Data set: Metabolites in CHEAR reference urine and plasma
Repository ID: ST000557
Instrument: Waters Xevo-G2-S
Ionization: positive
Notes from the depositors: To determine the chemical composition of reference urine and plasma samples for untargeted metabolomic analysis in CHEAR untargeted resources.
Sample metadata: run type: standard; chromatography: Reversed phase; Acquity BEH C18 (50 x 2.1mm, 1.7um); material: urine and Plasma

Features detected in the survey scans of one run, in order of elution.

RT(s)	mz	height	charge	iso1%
64	1133.510	1.4e2	-	-
64	144.998	1.2e2	-	-
65	303.876	4.9e2	1	27
65	130.963	3.6e2	-	-
66	184.988	3.8e2	-	-
66	286.881	3.6e2	-	-
66	111.020	2.4e2	-	-
66	102.032	2.1e2	-	-
67	194.129	1.9e2	-	-
67	253.083	1.5e2	-	-
68	219.993	3.6e2	-	-
68	138.984	2.3e2	-	-
68	304.890	1.9e2	-	-
68	174.956	1.7e2	-	-
68	90.523	1.4e2	-	-
69	296.036	2.9e2	-	-
69	264.935	2.8e2	-	-
69	306.880	2.6e2	-	-
69	578.277	1.4e2	-	-
69	316.915	9.8e1	-	-
69	539.750	8.3e1	-	-
70	556.310	3.0e2	-	-
70	205.950	2.1e2	-	-
71	177.972	2.7e2	-	-
71	286.892	2.6e2	-	-
71	275.052	2.3e2	-	-
71	224.133	2.0e2	-	-
71	1111.548	1.9e2	-	-
71	331.878	1.2e2	-	-
72	118.087	3.9e2	-	-
72	98.983	2.2e2	-	-
72	205.974	2.0e2	-	-
73	290.006	3.5e2	-	-
73	171.152	2.9e2	-	-
73	184.959	2.2e2	-	-
73	186.983	1.5e2	-	-
73	187.959	1.4e2	-	-
74	259.027	1.8e2	-	-
74	144.986	1.7e2	-	-
74	255.951	1.6e2	-	-
74	513.822	1.6e2	-	-
74	585.046	1.4e2	-	-
74	143.048	1.3e2	-	-
74	187.951	8.9e1	-	-
74	578.263	8.8e1	-	-
75	322.891	4.5e2	-	-
75	291.031	2.9e2	-	-
75	253.061	2.4e2	-	-
75	225.917	2.0e2	-	-
75	156.970	1.7e2	-	-
75	1111.581	1.3e2	-	-
77	229.140	4.7e2	-	-
77	237.038	3.4e2	-	-
77	296.040	2.9e2	-	-
77	219.984	2.9e2	-	-
77	292.020	2.1e2	-	-
77	303.899	1.9e2	-	-
77	291.023	1.7e2	-	-
77	180.987	1.7e2	-	-
77	172.973	1.0e2	-	-
78	194.118	3.4e2	-	-
78	172.958	2.5e2	-	-
78	194.109	2.4e2	-	-
78	144.982	1.3e2	-	-
78	200.971	1.3e2	-	-
78	301.887	9.0e1	-	-
79	177.966	4.3e2	-	-
79	337.111	4.0e2	-	-
79	171.990	3.4e2	-	-
79	138.986	2.4e2	-	-
79	296.861	1.1e2	-	-
80	194.115	4.7e2	-	-
80	296.033	3.5e2	-	-
80	312.006	2.4e2	-	-
80	205.972	2.2e2	-	-
80	261.127	2.0e2	-	-
80	238.935	1.7e2	-	-
80	199.991	1.1e2	-	-
81	205.964	5.1e2	-	-
81	104.103	2.0e2	-	-
81	304.898	1.7e2	-	-
81	159.972	1.6e2	-	-
82	141.953	5.3e2	-	-
82	184.990	5.0e2	-	-
82	286.883	4.3e2	-	-
82	287.880	3.8e2	-	-
82	102.031	2.3e2	-	-
82	392.806	2.3e2	-	-
82	259.025	2.2e2	-	-
82	172.950	1.9e2	-	-
82	578.237	1.4e2	-	-
83	557.256	2.6e2	-	-
83	312.864	2.0e2	-	-
83	172.957	2.0e2	-	-
83	186.010	1.8e2	-	-
83	141.972	1.7e2	-	-
83	179.012	1.5e2	-	-
83	513.835	8.9e1	-	-
84	229.134	3.5e2	-	-
84	144.992	3.2e2	-	-
84	279.097	2.9e2	-	-
84	184.964	1.7e2	-	-
84	135.987	1.7e2	-	-
84	157.994	1.6e2	-	-
85	253.069	3.2e2	-	-
85	306.901	2.1e2	-	-
85	578.260	1.8e2	-	-
86	158.003	4.3e2	-	-
86	138.990	3.4e2	-	-
86	286.904	1.2e2	-	-
86	287.905	8.7e1	-	-
87	130.965	4.1e2	-	-
87	266.945	2.1e2	-	-
87	174.959	2.0e2	-	-
87	303.866	2.0e2	-	-
87	176.968	9.9e1	-	-
88	118.083	3.7e2	-	-
88	177.970	3.4e2	-	-
88	96.960	2.0e2	-	-
88	98.988	9.9e1	-	-
89	275.058	3.0e2	-	-
89	292.016	2.9e2	-	-
89	144.994	2.5e2	-	-
90	159.958	3.6e2	-	-
90	177.960	3.5e2	-	-
90	258.884	3.0e2	-	-
90	186.978	2.2e2	-	-
91	286.876	4.1e2	-	-
91	304.894	2.3e2	-	-
91	425.282	1.4e2	-	-
92	219.988	3.8e2	-	-
92	187.959	3.7e2	-	-
92	293.854	2.0e2	-	-
92	322.873	1.9e2	-	-
92	1112.551	1.7e2	-	-
93	229.139	4.9e2	-	-
93	184.979	4.5e2	-	-
93	90.524	3.0e2	-	-
93	159.968	2.9e2	-	-
93	312.017	1.5e2	-	-
94	229.152	3.1e2	-	-
94	143.997	2.4e2	-	-
94	219.993	2.4e2	-	-
94	275.054	2.0e2	-	-
94	149.949	1.6e2	-	-
94	218.986	1.5e2	-	-
95	337.094	2.8e2	-	-
95	208.100	1.3e2	-	-
96	201.993	2.0e2	-	-
97	556.249	4.2e2	-	-
97	144.988	3.6e2	-	-
97	288.922	2.2e2	-	-
98	130.961	4.0e2	-	-
98	205.971	3.4e2	-	-
98	237.048	2.8e2	-	-
99	186.018	2.2e2	-	-
99	392.800	2.1e2	-	-
99	236.951	2.1e2	-	-
99	135.995	2.0e2	-	-
99	200.987	1.9e2	-	-
100	177.964	3.8e2	-	-
100	322.881	3.4e2	-	-
100	306.892	3.3e2	-	-
100	138.988	3.3e2	-	-
100	224.134	1.8e2	-	-
100	232.977	1.4e2	-	-
101	141.102	1.7e2	-	-
101	255.935	1.5e2	-	-
101	331.891	1.3e2	-	-
102	205.950	2.6e2	-	-
102	140.991	1.5e2	-	-
102	183.982	1.2e2	-	-
103	157.999	4.4e2	-	-
104	392.823	2.6e2	-	-
104	305.168	2.3e2	-	-
104	184.961	1.6e2	-	-
105	224.123	3.7e2	-	-
105	184.974	2.5e2	-	-
105	81.519	1.8e2	-	-
105	238.924	1.7e2	-	-
106	184.992	3.4e2	-	-
106	337.105	2.9e2	-	-
106	229.131	2.4e2	-	-
106	179.016	2.4e2	-	-
106	96.959	1.9e2	-	-
106	1111.514	1.4e2	-	-
106	156.956	1.4e2	-	-
107	104.106	2.7e2	-	-
107	1112.542	1.5e2	-	-
107	218.965	1.5e2	-	-
107	303.862	1.4e2	-	-
107	578.252	1.2e2	-	-
108	167.026	3.7e2	-	-
108	171.149	3.2e2	-	-
108	1111.558	1.6e2	-	-
108	184.953	1.5e2	-	-
109	286.888	3.8e2	-	-
109	253.068	3.2e2	-	-
109	130.959	2.8e2	-	-
109	275.054	2.2e2	-	-
109	195.111	2.1e2	-	-
109	284.909	1.8e2	-	-
109	156.988	1.1e2	-	-
109	451.816	9.3e1	-	-
110	229.156	2.6e2	-	-
110	149.953	1.4e2	-	-
110	404.806	1.0e2	-	-
111	158.006	3.5e2	-	-
111	287.886	3.4e2	-	-
111	337.090	1.5e2	-	-
111	205.982	1.3e2	-	-
111	513.810	1.2e2	-	-
112	182.996	4.0e2	-	-
112	305.874	1.2e2	-	-
114	141.985	5.1e2	-	-
114	102.031	4.8e2	-	-
114	156.965	3.6e2	-	-
114	322.878	2.5e2	-	-
114	284.896	2.5e2	-	-
114	182.955	1.1e2	-	-
115	102.037	2.8e2	-	-
115	288.922	2.0e2	-	-
115	200.986	1.9e2	-	-
115	253.082	1.8e2	-	-
116	296.036	4.6e2	-	-
116	279.094	3.5e2	-	-
116	392.807	2.5e2	-	-
116	112.016	2.5e2	-	-
116	300.204	2.1e2	-	-
116	255.943	1.9e2	-	-
116	238.927	1.9e2	-	-
116	176.954	1.4e2	-	-
116	275.042	1.2e2	-	-
117	236.940	5.3e2	-	-
117	229.136	4.3e2	-	-
117	283.180	3.2e2	-	-
117	236.952	2.7e2	-	-
117	172.981	1.7e2	-	-
117	312.845	1.3e2	-	-
117	143.997	1.2e2	-	-
117	292.015	1.2e2	-	-
118	556.299	4.6e2	-	-
118	557.304	2.8e2	-	-
118	311.999	2.2e2	-	-
118	237.049	1.8e2	-	-
119	159.960	4.4e2	-	-
119	305.141	4.1e2	-	-
119	290.010	4.1e2	-	-
119	140.998	2.2e2	-	-
119	323.895	1.4e2	-	-
119	278.892	1.2e2	-	-
120	186.983	4.0e2	-	-
120	186.014	2.6e2	-	-
120	286.870	2.4e2	-	-
120	266.931	2.2e2	-	-
121	293.847	3.2e2	-	-
121	135.986	2.3e2	-	-
121	288.914	2.0e2	-	-
122	118.086	3.8e2	-	-
122	312.011	2.4e2	-	-
122	144.986	1.9e2	-	-
122	308.884	1.6e2	-	-
122	306.903	1.3e2	-	-
123	287.883	5.0e2	-	-
123	238.922	1.6e2	-	-
124	110.019	2.3e2	-	-
124	271.915	1.8e2	-	-
124	179.010	1.6e2	-	-
124	96.962	1.3e2	-	-
125	157.093	4.8e2	-	-
125	279.090	3.7e2	-	-
125	258.880	3.0e2	-	-
125	219.055	2.6e2	-	-
125	293.868	2.5e2	-	-
125	171.153	2.2e2	-	-
125	98.984	1.8e2	-	-
125	141.105	1.8e2	-	-
125	296.863	1.2e2	-	-
126	112.018	4.1e2	-	-
126	177.967	3.6e2	-	-
126	304.885	3.2e2	-	-
126	186.977	2.4e2	-	-
126	306.875	2.0e2	-	-
127	264.933	2.8e2	-	-
127	322.907	2.5e2	-	-
127	90.525	2.2e2	-	-
127	494.801	1.4e2	-	-
128	158.005	3.8e2	-	-
128	287.888	3.7e2	-	-
128	200.978	2.7e2	-	-
128	201.990	2.0e2	-	-
129	138.992	5.3e2	-	-
129	131.166	4.1e2	-	-
129	312.004	3.3e2	-	-
129	81.524	1.8e2	-	-
130	130.963	3.9e2	-	-
130	186.020	2.8e2	-	-
131	174.955	3.6e2	-	-
131	229.151	3.2e2	-	-
131	392.807	2.5e2	-	-
131	118.080	2.2e2	-	-
132	262.135	4.9e2	-	-
132	171.145	1.7e2	-	-
132	217.108	1.5e2	-	-
133	177.965	5.1e2	-	-
133	131.161	3.8e2	-	-
133	156.966	3.1e2	-	-
133	264.940	2.2e2	-	-
133	308.888	2.1e2	-	-
133	557.305	1.9e2	-	-
133	138.996	1.8e2	-	-
133	98.986	1.8e2	-	-
133	578.266	1.4e2	-	-
134	144.992	2.3e2	-	-
134	171.995	1.8e2	-	-
134	255.943	1.8e2	-	-
135	556.249	5.1e2	-	-
135	296.025	2.1e2	-	-
135	558.282	1.8e2	-	-
136	159.961	4.3e2	-	-
136	140.996	4.0e2	-	-
136	158.008	3.1e2	-	-
136	96.960	2.4e2	-	-
136	224.125	2.3e2	-	-
136	187.958	2.0e2	-	-
136	179.018	1.5e2	-	-
136	176.951	1.3e2	-	-
136	184.952	1.1e2	-	-
137	219.988	3.4e2	-	-
137	266.925	1.6e2	-	-
137	279.077	1.3e2	-	-
138	141.952	4.3e2	-	-
138	258.887	4.0e2	-	-
138	327.976	1.5e2	-	-
138	452.849	1.1e2	-	-
139	194.111	3.7e2	-	-
139	557.265	3.5e2	-	-
139	392.816	3.5e2	-	-
139	171.991	2.8e2	-	-
139	159.957	2.4e2	-	-
139	160.961	2.0e2	-	-
139	266.939	1.7e2	-	-
139	172.967	1.5e2	-	-
139	306.908	1.4e2	-	-
140	205.957	3.5e2	-	-
140	344.228	3.4e2	-	-
140	130.970	3.3e2	-	-
140	237.048	2.6e2	-	-
140	183.981	1.6e2	-	-
141	261.140	4.4e2	-	-
141	157.077	2.7e2	-	-
141	253.078	2.6e2	-	-
141	288.916	2.5e2	-	-
141	225.912	2.3e2	-	-
142	159.968	2.7e2	-	-
142	287.882	2.5e2	-	-
142	284.903	2.5e2	-	-
142	304.876	2.1e2	-	-
142	307.920	1.6e2	-	-
142	174.964	1.4e2	-	-
142	278.895	1.4e2	-	-
142	177.977	1.2e2	-	-
143	172.950	4.1e2	-	-
143	144.991	3.0e2	-	-
143	184.960	2.5e2	-	-
143	312.858	2.3e2	-	-
144	556.314	3.0e2	-	-
144	337.100	2.9e2	-	-
144	327.201	2.8e2	-	-
144	141.949	2.6e2	-	-
144	149.954	2.0e2	-	-
144	171.151	1.9e2	-	-
144	1111.558	1.9e2	-	-
144	264.940	1.8e2	-	-
145	261.133	5.2e2	-	-
145	177.969	4.5e2	-	-
145	306.887	3.2e2	-	-
145	141.973	2.8e2	-	-
145	291.029	2.0e2	-	-
145	96.959	1.9e2	-	-
145	316.904	1.9e2	-	-
145	238.934	1.8e2	-	-
145	239.145	1.5e2	-	-
146	141.987	5.0e2	-	-
146	156.965	4.5e2	-	-
146	327.196	2.9e2	-	-
146	320.893	2.1e2	-	-
146	327.214	1.7e2	-	-
147	186.981	4.9e2	-	-
147	279.100	3.0e2	-	-
147	392.825	2.6e2	-	-
147	284.889	1.8e2	-	-
147	201.976	1.3e2	-	-
148	306.893	4.7e2	-	-
148	131.158	4.4e2	-	-
148	177.962	2.8e2	-	-
148	284.910	2.6e2	-	-
149	138.988	4.6e2	-	-
149	205.966	4.2e2	-	-
149	140.993	2.8e2	-	-
